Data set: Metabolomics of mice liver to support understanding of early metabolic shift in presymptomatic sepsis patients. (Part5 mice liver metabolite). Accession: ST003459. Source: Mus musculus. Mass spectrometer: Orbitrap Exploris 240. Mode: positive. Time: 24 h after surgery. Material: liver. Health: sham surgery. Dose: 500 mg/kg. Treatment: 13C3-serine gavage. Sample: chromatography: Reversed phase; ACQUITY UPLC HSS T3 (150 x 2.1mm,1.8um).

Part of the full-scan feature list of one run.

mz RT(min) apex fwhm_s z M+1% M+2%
199.094 7.24 1.1e6 3 - - -
746.566 7.24 6.6e5 3 - - -
871.494 7.24 5.3e5 3 - - -
101.060 7.24 3.2e5 5 - - -
181.122 7.24 1.3e5 3 - - -
710.270 7.25 1.2e6 3 - - -
155.047 7.25 1.2e6 3 - - -
746.710 7.25 1.1e6 3 - - -
827.644 7.25 9.6e5 3 - - -
746.853 7.25 9.2e5 3 - - -
871.159 7.25 9.0e5 3 - - -
638.876 7.25 7.6e5 3 2 74 -
870.992 7.25 7.1e5 3 3 99 -
746.996 7.25 6.1e5 3 - - -
709.553 7.25 5.9e5 5 - - -
710.414 7.25 5.3e5 3 - - -
127.015 7.25 5.2e5 3 - - -
747.138 7.25 4.6e5 3 - - -
836.964 7.25 3.2e5 4 3 89 -
831.810 7.25 3.0e5 4 - - -
861.489 7.25 2.9e5 3 - - -
717.688 7.25 2.6e5 4 - - -
717.397 7.25 2.1e5 3 - - -
830.147 7.26 1.0e6 3 3 139 -
830.649 7.26 9.5e5 3 1 25 -
711.986 7.26 8.6e5 4 - - -
711.842 7.26 8.4e5 3 - - -
711.697 7.26 6.4e5 3 - - -
761.419 7.26 3.0e5 7 - - -
689.395 7.26 2.6e5 3 - - -
710.652 7.26 2.3e5 3 - - -
392.255 7.26 2.2e5 3 - - -
322.915 7.26 1.7e5 9 - - -
88.022 7.27 1.0e6 3 - - -
179.107 7.27 9.6e5 4 - - -
88.076 7.27 3.8e5 174 - - -
203.128 7.28 7.3e5 3 - - -
532.661 7.28 7.1e5 3 - - -
171.102 7.28 6.4e5 3 - - -
151.112 7.28 6.3e5 3 - - -
133.101 7.28 4.6e5 3 - - -
183.102 7.28 4.0e5 7 - - -
171.138 7.30 3.9e5 37 - - -
195.138 7.30 3.4e5 3 - - -
101.096 7.32 1.2e6 3 - - -
155.107 7.32 9.3e5 5 - - -
185.115 7.32 6.6e5 3 - - -
173.117 7.33 3.8e5 4 - - -
761.713 7.35 7.9e5 6 - - -
839.605 7.37 1.2e6 3 - - -
839.247 7.37 1.2e6 3 - - -
734.716 7.37 1.2e6 3 - - -
734.655 7.37 1.1e6 4 - - -
783.765 7.38 1.1e6 3 - - -
839.176 7.38 8.8e5 3 - - -
691.381 7.38 7.1e5 4 - - -
809.251 7.38 6.8e5 6 - - -
778.303 7.38 5.9e5 7 - - -
97.076 7.39 6.5e5 95 - - -
688.821 7.40 1.2e6 4 - - -
688.933 7.40 1.2e6 3 - - -
95.085 7.40 8.2e5 3 - - -
789.060 7.41 7.7e5 4 - - -
191.972 7.41 5.2e5 32 - - -
767.286 7.42 8.6e5 3 - - -
815.378 7.46 6.8e5 7 - - -
309.227 7.47 1.2e6 5 - - -
203.086 7.47 7.8e5 15 - - -
747.038 7.47 7.0e5 7 - - -
891.073 7.48 8.5e5 5 - - -
798.177 7.48 7.0e5 5 - - -
890.273 7.48 6.5e5 5 - - -
857.339 7.49 9.3e5 3 - - -
293.196 7.52 5.1e5 3 - - -
212.164 7.56 1.1e6 3 - - -
236.071 7.57 1.1e6 2 - - -
158.027 7.57 9.9e5 3 - - -
83.085 7.58 3.8e5 6 - - -
167.107 7.58 2.9e5 7 - - -
170.118 7.58 2.6e5 8 - - -
207.138 7.61 6.3e5 4 - - -
185.117 7.61 4.2e5 8 - - -
238.179 7.61 3.9e5 5 - - -
505.317 7.63 7.2e5 3 - - -
527.330 7.65 8.1e5 3 - - -
205.143 7.66 1.2e6 3 - - -
381.254 7.66 1.1e6 3 - - -
223.133 7.66 1.0e6 3 - - -
205.122 7.66 5.1e5 3 - - -
169.122 7.66 3.3e5 9 - - -
257.222 7.67 1.2e6 3 - - -
155.107 7.67 5.8e5 13 - - -
186.149 7.67 5.7e5 3 - - -
187.133 7.67 3.3e5 3 - - -
337.116 7.68 7.2e5 3 - - -
315.134 7.68 6.1e5 3 - - -
163.075 7.69 8.4e5 3 - - -
384.296 7.69 6.0e5 3 - - -
367.269 7.69 4.8e5 3 - - -
201.149 7.69 2.9e5 4 - - -
